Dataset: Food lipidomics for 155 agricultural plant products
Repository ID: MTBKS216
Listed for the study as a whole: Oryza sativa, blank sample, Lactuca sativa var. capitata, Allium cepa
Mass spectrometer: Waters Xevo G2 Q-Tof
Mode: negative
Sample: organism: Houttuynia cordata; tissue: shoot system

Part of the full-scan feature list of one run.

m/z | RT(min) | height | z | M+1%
693.461 | 9.82 | 3.4e2 | - | -
245.948 | 9.82 | 2.4e2 | - | -
695.465 | 9.83 | 3.1e2 | - | -
159.980 | 9.83 | 2.5e2 | - | -
322.711 | 9.83 | 6.4e2 | - | -
144.880 | 9.83 | 6.2e2 | - | -
949.812 | 9.83 | 2.6e2 | - | -
671.466 | 9.84 | 6.8e2 | - | -
697.478 | 9.84 | 4.0e2 | - | -
1073.893 | 9.84 | 2.6e2 | - | -
101.935 | 9.84 | 2.4e2 | - | -
670.450 | 9.84 | 2.4e2 | - | -
406.337 | 9.84 | 2.4e2 | - | -
111.007 | 9.84 | 2.4e2 | - | -
133.013 | 9.84 | 4.7e2 | - | -
125.033 | 9.84 | 4.1e2 | - | -
1139.966 | 9.84 | 1.8e2 | 1 | 114
221.842 | 9.85 | 3.9e2 | - | -
146.968 | 9.85 | 3.1e2 | - | -
1030.850 | 9.85 | 2.3e2 | - | -
710.629 | 9.85 | 1.7e2 | - | -
115.004 | 9.85 | 1.6e2 | - | -
405.340 | 9.85 | 5.7e2 | - | -
671.477 | 9.85 | 4.3e2 | - | -
157.930 | 9.85 | 2.8e2 | - | -
182.858 | 9.86 | 5.5e2 | - | -
1028.858 | 9.86 | 8.2e2 | 1 | 62
107.028 | 9.86 | 1.7e2 | - | -
699.506 | 9.86 | 1.6e2 | - | -
197.804 | 9.87 | 4.9e2 | - | -
142.882 | 9.87 | 4.9e2 | - | -
322.717 | 9.87 | 4.0e2 | - | -
695.476 | 9.87 | 2.5e2 | - | -
181.936 | 9.87 | 1.6e2 | - | -
133.015 | 9.87 | 4.3e2 | - | -
219.847 | 9.87 | 4.3e2 | - | -
122.041 | 9.87 | 3.9e2 | - | -
1029.839 | 9.87 | 3.7e2 | - | -
224.899 | 9.87 | 1.8e2 | - | -
405.333 | 9.88 | 5.0e2 | - | -
1029.879 | 9.88 | 4.3e2 | - | -
559.468 | 9.88 | 2.8e2 | - | -
139.005 | 9.88 | 2.2e2 | - | -
667.602 | 9.89 | 4.1e2 | - | -
110.036 | 9.89 | 1.7e2 | - | -
949.814 | 9.90 | 4.6e2 | - | -
199.806 | 9.90 | 3.9e2 | - | -
695.467 | 9.90 | 3.3e2 | - | -
670.454 | 9.90 | 3.1e2 | - | -
319.232 | 9.90 | 2.7e2 | - | -
1139.930 | 9.90 | 1.5e2 | - | -
219.843 | 9.90 | 4.8e2 | - | -
1045.889 | 9.90 | 3.5e2 | - | -
430.629 | 9.90 | 1.7e2 | - | -
324.718 | 9.91 | 3.7e2 | - | -
1101.935 | 9.91 | 3.4e2 | - | -
286.755 | 9.91 | 6.6e2 | - | -
142.880 | 9.91 | 5.4e2 | - | -
919.755 | 9.91 | 4.2e2 | - | -
668.616 | 9.91 | 3.2e2 | - | -
101.933 | 9.91 | 3.3e2 | - | -
695.638 | 9.91 | 2.7e2 | - | -
221.844 | 9.91 | 2.4e2 | - | -
320.716 | 9.92 | 4.0e2 | - | -
191.022 | 9.92 | 3.4e2 | - | -
669.455 | 9.92 | 2.9e2 | - | -
123.057 | 9.93 | 1.8e2 | - | -
1132.968 | 9.93 | 2.0e2 | - | -
1005.834 | 9.94 | 3.7e2 | - | -
121.038 | 9.94 | 3.4e2 | - | -
159.888 | 9.94 | 2.7e2 | - | -
672.468 | 9.94 | 2.1e2 | - | -
146.966 | 9.94 | 4.3e2 | - | -
231.934 | 9.94 | 2.2e2 | - | -
187.941 | 9.94 | 2.0e2 | - | -
201.953 | 9.94 | 2.6e2 | - | -
148.054 | 9.94 | 1.8e2 | - | -
405.335 | 9.95 | 6.9e2 | - | -
961.821 | 9.95 | 1.7e2 | - | -
919.796 | 9.95 | 7.0e2 | - | -
668.602 | 9.95 | 2.8e2 | - | -
1102.954 | 9.95 | 2.6e2 | - | -
124.055 | 9.95 | 2.0e2 | - | -
144.879 | 9.96 | 7.2e2 | - | -
162.893 | 9.96 | 2.7e2 | - | -
257.818 | 9.96 | 2.4e2 | - | -
182.838 | 9.96 | 1.8e2 | - | -
195.811 | 9.97 | 4.9e2 | - | -
1130.966 | 9.97 | 2.4e2 | - | -
667.601 | 9.97 | 5.4e2 | - | -
180.859 | 9.97 | 1.6e2 | - | -
920.781 | 9.97 | 4.4e2 | - | -
320.717 | 9.97 | 3.6e2 | - | -
106.041 | 9.97 | 3.2e2 | - | -
539.442 | 9.97 | 2.6e2 | - | -
133.014 | 9.98 | 3.3e2 | - | -
137.023 | 9.98 | 3.1e2 | - | -
142.883 | 9.98 | 5.1e2 | - | -
199.804 | 9.99 | 3.2e2 | - | -
697.489 | 9.99 | 3.6e2 | - | -
1075.924 | 9.99 | 3.0e2 | - | -
300.204 | 9.99 | 2.5e2 | - | -
111.005 | 9.99 | 2.2e2 | - | -
187.946 | 9.99 | 1.7e2 | - | -
136.054 | 10.00 | 2.2e2 | - | -
948.810 | 10.00 | 7.0e2 | - | -
405.344 | 10.00 | 3.9e2 | - | -
221.847 | 10.00 | 3.1e2 | - | -
162.841 | 10.00 | 2.5e2 | - | -
428.636 | 10.00 | 1.8e2 | - | -
162.892 | 10.01 | 3.1e2 | - | -
405.336 | 10.01 | 4.2e2 | - | -
319.226 | 10.01 | 2.9e2 | - | -
144.924 | 10.01 | 2.0e2 | - | -
1006.851 | 10.02 | 2.3e2 | - | -
322.714 | 10.02 | 4.7e2 | - | -
669.457 | 10.02 | 3.6e2 | - | -
695.473 | 10.02 | 3.2e2 | - | -
127.052 | 10.02 | 2.3e2 | - | -
324.721 | 10.03 | 2.5e2 | - | -
430.627 | 10.03 | 1.7e2 | - | -
406.347 | 10.03 | 3.2e2 | - | -
567.475 | 10.04 | 3.1e2 | - | -
111.010 | 10.04 | 2.8e2 | - | -
162.899 | 10.04 | 1.5e2 | - | -
137.028 | 10.04 | 2.5e2 | - | -
1101.957 | 10.05 | 4.9e2 | - | -
378.311 | 10.05 | 2.0e2 | - | -
1031.893 | 10.06 | 6.8e2 | - | -
221.840 | 10.06 | 2.5e2 | - | -
139.004 | 10.06 | 5.6e2 | - | -
300.209 | 10.06 | 3.2e2 | - | -
1045.889 | 10.06 | 1.6e2 | - | -
197.810 | 10.07 | 5.8e2 | - | -
669.455 | 10.07 | 3.3e2 | - | -
187.942 | 10.07 | 2.0e2 | - | -
257.818 | 10.07 | 1.9e2 | - | -
255.826 | 10.07 | 1.9e2 | - | -
1033.921 | 10.07 | 5.1e2 | - | -
391.318 | 10.07 | 1.6e2 | - | -
1032.899 | 10.08 | 5.2e2 | - | -
1073.911 | 10.09 | 3.1e2 | - | -
127.050 | 10.09 | 1.5e2 | - | -
144.882 | 10.09 | 5.2e2 | - | -
219.848 | 10.09 | 3.9e2 | - | -
378.312 | 10.10 | 3.8e2 | - | -
324.717 | 10.10 | 2.9e2 | - | -
107.024 | 10.10 | 2.3e2 | - | -
134.034 | 10.10 | 1.8e2 | - | -
121.038 | 10.10 | 4.5e2 | - | -
159.975 | 10.10 | 4.3e2 | - | -
671.469 | 10.10 | 3.3e2 | - | -
122.038 | 10.10 | 2.1e2 | - | -
102.932 | 10.10 | 3.5e2 | - | -
1173.993 | 10.10 | 2.5e2 | - | -
159.894 | 10.10 | 1.9e2 | - | -
405.328 | 10.11 | 3.7e2 | - | -
133.014 | 10.11 | 3.6e2 | - | -
670.454 | 10.11 | 2.6e2 | - | -
673.479 | 10.11 | 1.8e2 | - | -
322.708 | 10.11 | 4.3e2 | - | -
1046.878 | 10.11 | 2.2e2 | - | -
109.041 | 10.12 | 6.5e2 | - | -
187.942 | 10.12 | 2.3e2 | - | -
567.474 | 10.12 | 2.0e2 | - | -
391.313 | 10.12 | 1.6e2 | - | -
378.304 | 10.13 | 6.3e2 | - | -
159.977 | 10.13 | 3.1e2 | - | -
156.890 | 10.13 | 2.0e2 | - | -
199.804 | 10.13 | 3.2e2 | - | -
320.715 | 10.14 | 5.1e2 | - | -
150.066 | 10.14 | 2.1e2 | - | -
1017.855 | 10.14 | 5.6e2 | - | -
144.879 | 10.14 | 4.5e2 | - | -
709.624 | 10.14 | 3.5e2 | - | -
133.011 | 10.15 | 4.7e2 | - | -
322.713 | 10.15 | 4.3e2 | - | -
146.964 | 10.15 | 3.8e2 | - | -
1032.886 | 10.15 | 2.5e2 | - | -
243.950 | 10.15 | 1.9e2 | - | -
138.024 | 10.15 | 1.7e2 | - | -
1073.905 | 10.15 | 3.2e2 | 1 | 99
197.806 | 10.16 | 7.3e2 | - | -
159.889 | 10.16 | 2.5e2 | - | -
199.808 | 10.16 | 2.4e2 | - | -
405.335 | 10.16 | 4.8e2 | - | -
671.465 | 10.16 | 4.7e2 | - | -
231.928 | 10.16 | 2.1e2 | - | -
221.844 | 10.17 | 4.9e2 | - | -
668.605 | 10.17 | 1.8e2 | - | -
123.055 | 10.18 | 2.2e2 | - | -
322.715 | 10.18 | 5.0e2 | - | -
1017.829 | 10.18 | 7.3e2 | - | -
1018.846 | 10.18 | 3.8e2 | - | -
693.444 | 10.18 | 1.8e2 | - | -
737.654 | 10.19 | 1.9e2 | - | -
695.630 | 10.20 | 2.1e2 | - | -
133.015 | 10.21 | 6.2e2 | - | -
144.880 | 10.21 | 5.8e2 | - | -
324.713 | 10.21 | 2.4e2 | - | -
137.011 | 10.21 | 2.3e2 | - | -
201.958 | 10.21 | 2.6e2 | - | -
142.882 | 10.21 | 4.9e2 | - | -
182.838 | 10.21 | 2.8e2 | - | -
1032.886 | 10.21 | 2.8e2 | - | -
187.943 | 10.21 | 2.6e2 | - | -
119.945 | 10.21 | 2.4e2 | - | -
199.801 | 10.21 | 2.3e2 | - | -
299.199 | 10.22 | 9.2e2 | - | -
671.469 | 10.22 | 4.9e2 | - | -
1031.867 | 10.22 | 4.6e2 | - | -
430.620 | 10.22 | 3.2e2 | - | -
539.441 | 10.22 | 2.2e2 | - | -
697.472 | 10.22 | 2.0e2 | - | -
107.025 | 10.22 | 3.3e2 | - | -
130.042 | 10.22 | 2.1e2 | - | -
318.717 | 10.22 | 1.9e2 | - | -
485.289 | 10.23 | 2.6e2 | - | -
559.478 | 10.23 | 2.5e2 | - | -
106.038 | 10.23 | 1.8e2 | - | -
162.889 | 10.24 | 2.5e2 | - | -
667.608 | 10.25 | 4.1e2 | - | -
1073.929 | 10.25 | 4.1e2 | - | -
1102.943 | 10.25 | 3.6e2 | - | -
320.718 | 10.25 | 3.0e2 | - | -
197.808 | 10.26 | 7.2e2 | - | -
322.715 | 10.26 | 3.2e2 | - | -
122.035 | 10.26 | 2.8e2 | - | -
146.879 | 10.26 | 1.9e2 | - | -
101.936 | 10.26 | 1.6e2 | - | -
1030.870 | 10.27 | 4.8e2 | - | -
138.016 | 10.27 | 2.5e2 | - | -
109.042 | 10.27 | 6.0e2 | - | -
134.035 | 10.27 | 3.4e2 | - | -
219.848 | 10.27 | 3.3e2 | - | -
187.936 | 10.27 | 2.2e2 | - | -
124.050 | 10.27 | 1.7e2 | - | -
669.456 | 10.27 | 3.5e2 | - | -
146.964 | 10.27 | 3.4e2 | - | -
1101.952 | 10.27 | 1.6e2 | - | -
377.305 | 10.28 | 7.7e2 | 1 | 41
191.017 | 10.28 | 2.9e2 | - | -
737.642 | 10.28 | 2.4e2 | - | -
245.948 | 10.28 | 1.9e2 | - | -
405.336 | 10.29 | 3.8e2 | - | -
1031.866 | 10.29 | 2.5e2 | - | -
162.896 | 10.29 | 2.4e2 | - | -
199.808 | 10.29 | 1.8e2 | - | -
221.847 | 10.29 | 3.3e2 | - | -
133.011 | 10.30 | 4.7e2 | - | -
133.014 | 10.30 | 8.4e2 | - | -
146.968 | 10.30 | 7.2e2 | - | -
447.086 | 10.30 | 4.0e2 | - | -
261.894 | 10.30 | 1.8e2 | - | -
281.917 | 10.30 | 3.7e2 | - | -
138.022 | 10.30 | 1.7e2 | - | -
191.021 | 10.31 | 4.7e2 | - | -
243.957 | 10.31 | 2.1e2 | - | -
697.481 | 10.31 | 2.0e2 | - | -
324.725 | 10.31 | 2.5e2 | - | -
300.207 | 10.31 | 2.2e2 | - | -
106.041 | 10.31 | 2.0e2 | - | -
136.049 | 10.31 | 1.8e2 | - | -
695.636 | 10.32 | 5.9e2 | - | -
144.880 | 10.32 | 5.3e2 | - | -
111.008 | 10.33 | 2.5e2 | - | -
187.935 | 10.33 | 1.9e2 | - | -
134.034 | 10.33 | 1.7e2 | - | -
669.468 | 10.33 | 2.4e2 | - | -
1102.935 | 10.33 | 1.7e2 | - | -
195.812 | 10.33 | 5.5e2 | - | -
219.843 | 10.33 | 3.7e2 | - | -
146.880 | 10.33 | 2.0e2 | - | -
124.048 | 10.34 | 3.5e2 | - | -
491.360 | 10.34 | 1.9e2 | - | -
231.936 | 10.34 | 2.4e2 | - | -
159.975 | 10.34 | 2.0e2 | - | -
144.882 | 10.35 | 5.8e2 | - | -
322.721 | 10.35 | 3.8e2 | - | -
199.804 | 10.35 | 2.8e2 | - | -
110.040 | 10.35 | 2.1e2 | - | -
977.852 | 10.35 | 2.9e2 | - | -
672.484 | 10.35 | 1.7e2 | - | -
975.842 | 10.36 | 9.1e2 | - | -
182.837 | 10.36 | 2.5e2 | - | -
123.058 | 10.36 | 4.4e2 | - | -
1075.938 | 10.36 | 2.4e2 | - | -
137.035 | 10.36 | 2.1e2 | - | -
673.478 | 10.36 | 1.7e2 | - | -
115.001 | 10.37 | 4.5e2 | - | -
695.626 | 10.37 | 4.8e2 | - | -
300.207 | 10.37 | 1.5e2 | - | -
142.881 | 10.38 | 4.8e2 | - | -
378.314 | 10.38 | 2.0e2 | - | -
197.807 | 10.38 | 6.2e2 | - | -
324.719 | 10.38 | 3.2e2 | - | -
109.040 | 10.39 | 8.0e2 | - | -
669.451 | 10.39 | 3.6e2 | - | -
191.022 | 10.39 | 3.0e2 | - | -
137.021 | 10.39 | 2.6e2 | - | -
159.973 | 10.39 | 1.8e2 | - | -
136.045 | 10.40 | 5.5e2 | - | -
671.476 | 10.40 | 3.0e2 | - | -
405.333 | 10.40 | 6.3e2 | - | -
322.720 | 10.40 | 5.4e2 | - | -
873.730 | 10.40 | 2.4e2 | - | -
121.037 | 10.40 | 2.4e2 | - | -
377.265 | 10.40 | 2.2e2 | - | -
695.446 | 10.40 | 1.9e2 | - | -
1102.982 | 10.40 | 1.7e2 | - | -
195.812 | 10.41 | 6.4e2 | - | -
160.888 | 10.41 | 1.7e2 | - | -
139.003 | 10.41 | 5.9e2 | - | -
695.467 | 10.41 | 2.5e2 | - | -
146.872 | 10.41 | 1.7e2 | - | -
142.880 | 10.41 | 7.0e2 | - | -
947.802 | 10.41 | 2.5e2 | - | -
187.941 | 10.41 | 2.1e2 | - | -
951.510 | 10.42 | 1.6e2 | - | -
191.016 | 10.42 | 4.1e2 | - | -
127.049 | 10.42 | 2.4e2 | - | -
106.038 | 10.42 | 2.4e2 | - | -
221.844 | 10.42 | 2.4e2 | - | -
976.839 | 10.43 | 6.6e2 | - | -
1034.900 | 10.43 | 2.7e2 | - | -
485.284 | 10.43 | 3.3e2 | - | -
1074.918 | 10.43 | 3.2e2 | - | -
245.948 | 10.43 | 2.8e2 | - | -
539.444 | 10.44 | 2.2e2 | - | -
182.833 | 10.44 | 2.2e2 | - | -
300.208 | 10.44 | 3.7e2 | - | -
1073.910 | 10.45 | 3.4e2 | - | -
324.709 | 10.45 | 3.2e2 | - | -
671.464 | 10.45 | 3.1e2 | - | -
130.039 | 10.46 | 4.4e2 | - | -
377.306 | 10.46 | 5.6e2 | - | -
107.026 | 10.46 | 1.8e2 | - | -
1102.922 | 10.46 | 3.2e2 | - | -
121.043 | 10.46 | 2.2e2 | - | -
405.336 | 10.47 | 5.1e2 | - | -
1033.890 | 10.47 | 3.8e2 | - | -
159.981 | 10.47 | 2.9e2 | - | -
139.003 | 10.47 | 2.7e2 | - | -
1074.907 | 10.47 | 2.5e2 | - | -
115.004 | 10.47 | 1.8e2 | - | -
146.967 | 10.48 | 2.8e2 | - | -
697.471 | 10.48 | 1.7e2 | - | -
136.049 | 10.48 | 2.4e2 | - | -
320.715 | 10.49 | 4.7e2 | - | -
1101.947 | 10.49 | 2.9e2 | - | -
299.202 | 10.49 | 9.2e2 | - | -
405.348 | 10.49 | 2.8e2 | - | -
378.316 | 10.49 | 2.7e2 | - | -
318.714 | 10.49 | 2.1e2 | - | -
667.603 | 10.49 | 4.1e2 | 1 | 37
101.931 | 10.49 | 2.3e2 | - | -
195.810 | 10.50 | 4.3e2 | - | -
106.041 | 10.50 | 2.0e2 | - | -
159.974 | 10.51 | 2.4e2 | - | -
109.038 | 10.51 | 8.8e2 | - | -
1059.924 | 10.51 | 6.5e2 | - | -
667.614 | 10.51 | 2.0e2 | - | -
197.808 | 10.52 | 5.1e2 | - | -
1061.950 | 10.52 | 3.0e2 | - | -
319.225 | 10.52 | 2.5e2 | - | -
110.038 | 10.52 | 2.2e2 | - | -
286.755 | 10.52 | 1.8e2 | - | -
671.468 | 10.53 | 5.2e2 | - | -
182.837 | 10.53 | 3.6e2 | - | -
1033.888 | 10.53 | 2.0e2 | - | -
693.456 | 10.53 | 1.9e2 | - | -
1060.947 | 10.54 | 3.7e2 | - | -
109.041 | 10.54 | 6.4e2 | - | -
669.444 | 10.54 | 2.5e2 | - | -
124.052 | 10.54 | 2.4e2 | - | -
428.636 | 10.54 | 2.3e2 | - | -
142.880 | 10.54 | 4.1e2 | - | -
191.017 | 10.55 | 3.8e2 | - | -
695.468 | 10.55 | 3.6e2 | - | -
990.856 | 10.55 | 1.5e2 | - | -
709.619 | 10.55 | 2.8e2 | - | -
697.476 | 10.55 | 1.8e2 | - | -
150.068 | 10.55 | 1.6e2 | - | -
134.895 | 10.56 | 2.2e2 | - | -
112.984 | 10.56 | 1.7e2 | - | -
115.921 | 10.56 | 1.8e2 | - | -
133.013 | 10.56 | 4.8e2 | - | -
219.848 | 10.56 | 3.9e2 | - | -
485.285 | 10.56 | 3.3e2 | - | -
181.940 | 10.57 | 3.2e2 | - | -
1045.880 | 10.57 | 2.2e2 | - | -
377.301 | 10.57 | 7.4e2 | - | -
119.025 | 10.57 | 3.6e2 | - | -
695.452 | 10.57 | 2.3e2 | - | -
738.648 | 10.57 | 1.8e2 | - | -
320.717 | 10.58 | 7.0e2 | - | -
667.598 | 10.58 | 4.2e2 | - | -
1074.916 | 10.58 | 3.2e2 | - | -
695.641 | 10.58 | 2.6e2 | - | -
142.883 | 10.59 | 5.9e2 | - | -
